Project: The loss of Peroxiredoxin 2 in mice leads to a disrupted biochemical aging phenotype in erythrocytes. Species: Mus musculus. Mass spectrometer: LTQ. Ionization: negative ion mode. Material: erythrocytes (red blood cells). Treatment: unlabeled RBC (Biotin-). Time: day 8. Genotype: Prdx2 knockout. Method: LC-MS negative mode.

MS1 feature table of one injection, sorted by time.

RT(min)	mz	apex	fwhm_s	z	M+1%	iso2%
6.09	421.7	4.2e3	3	-	-	-
6.09	498.3	4.1e3	4	-	-	-
6.09	849.9	3.9e3	6	-	-	-
6.09	378.1	3.3e3	2	-	-	-
6.09	739.6	2.7e3	4	-	-	-
6.09	376.6	2.5e3	4	-	-	-
6.10	160.2	8.6e3	5	-	-	-
6.10	868.2	8.1e3	2	-	-	-
6.10	664.9	7.7e3	2	-	-	-
6.10	638.7	7.7e3	6	-	-	-
6.10	352.7	7.6e3	10	-	-	-
6.10	395.9	5.7e3	4	-	-	-
6.10	203.1	5.7e3	8	-	-	-
6.10	234.2	3.7e3	6	-	-	-
6.10	886.1	1.3e4	4	-	-	-
6.10	854.0	1.2e4	10	1	86	-
6.10	264.3	1.0e4	6	-	-	-
6.10	647.8	1.0e4	9	-	-	-
6.10	840.3	9.8e3	10	-	-	-
6.10	835.5	9.0e3	4	1	83	-
6.10	443.4	7.9e3	3	-	-	-
6.10	778.3	7.5e3	5	1	52	-
6.10	128.2	7.2e3	8	-	-	-
6.10	666.3	5.4e3	2	-	-	-
6.10	374.6	5.3e3	7	-	-	-
6.10	896.4	5.0e3	4	-	-	-
6.10	414.5	4.7e3	2	-	-	-
6.10	335.4	4.1e3	5	-	-	-
6.10	440.4	3.9e3	5	-	-	-
6.10	815.8	3.6e3	3	-	-	-
6.10	542.0	2.8e3	4	-	-	-
6.11	637.9	9.0e3	7	-	-	-
6.11	662.7	8.8e3	4	-	-	-
6.11	401.8	7.4e3	5	-	-	-
6.11	893.9	5.7e3	4	-	-	-
6.11	366.5	5.4e3	9	-	-	-
6.11	711.4	4.9e3	3	-	-	-
6.11	304.5	4.7e3	3	-	-	-
6.11	263.3	4.3e3	2	-	-	-
6.11	865.2	4.2e3	4	-	-	-
6.11	556.5	3.1e3	3	-	-	-
6.11	350.5	2.0e3	3	-	-	-
6.12	329.5	1.4e4	17	-	-	-
6.12	661.7	7.9e3	10	-	-	-
6.12	808.5	7.4e3	3	-	-	-
6.12	478.6	5.7e3	5	-	-	-
6.12	610.9	5.7e3	6	-	-	-
6.12	268.4	5.6e3	15	-	-	-
6.12	389.2	4.9e3	13	-	-	-
6.12	426.5	4.3e3	8	-	-	-
6.12	449.5	3.7e3	5	-	-	-
6.12	677.6	3.6e3	4	-	-	-
6.12	236.4	3.3e3	4	-	-	-
6.12	725.5	2.9e3	5	-	-	-
6.12	872.2	1.2e4	8	-	-	-
6.12	722.7	1.1e4	8	-	-	-
6.12	386.5	7.7e3	1	-	-	-
6.12	310.5	7.2e3	13	-	-	-
6.12	239.2	6.9e3	18	-	-	-
6.12	888.0	6.5e3	3	-	-	-
6.12	273.2	5.9e3	2	-	-	-
6.12	751.6	5.8e3	4	-	-	-
6.12	802.4	5.5e3	2	1	79	-
6.12	407.8	4.4e3	4	-	-	-
6.12	495.3	4.3e3	5	-	-	-
6.12	435.4	2.3e3	2	-	-	-
6.13	400.7	1.5e4	7	-	-	-
6.13	223.1	9.0e3	9	-	-	-
6.13	192.2	7.2e3	2	-	-	-
6.13	798.3	4.4e3	3	-	-	-
6.13	292.4	4.2e3	5	-	-	-
6.14	120.2	1.5e4	48	-	-	-
6.14	867.0	1.0e4	6	-	-	-
6.14	365.3	7.3e3	4	-	-	-
6.14	806.5	7.0e3	5	-	-	-
6.14	259.1	6.6e3	4	-	-	-
6.14	889.0	6.4e3	6	-	-	-
6.14	654.7	5.9e3	13	-	-	-
6.14	863.7	5.4e3	9	-	-	-
6.14	507.7	5.2e3	9	-	-	-
6.14	734.9	4.7e3	9	-	-	-
6.14	850.4	4.2e3	4	-	-	-
6.14	413.0	3.7e3	6	-	-	-
6.14	390.7	3.7e3	3	-	-	-
6.14	537.4	3.2e3	5	-	-	-
6.14	395.0	3.0e3	3	-	-	-
6.15	645.7	1.1e4	4	-	-	-
6.15	459.5	8.6e3	8	-	-	-
6.15	100.2	7.6e3	12	-	-	-
6.15	894.3	5.8e3	9	-	-	-
6.15	397.5	5.3e3	4	-	-	-
6.15	703.6	3.7e3	5	-	-	-
6.15	676.9	3.2e3	9	-	-	-
6.15	375.0	1.1e4	4	-	-	-
6.15	480.6	9.0e3	3	-	-	-
6.15	505.6	8.3e3	5	-	-	-
6.15	323.2	6.4e3	4	-	-	-
6.15	709.2	5.8e3	6	-	-	-
6.15	677.3	5.6e3	4	-	-	-
6.15	901.7	4.7e3	7	-	-	-
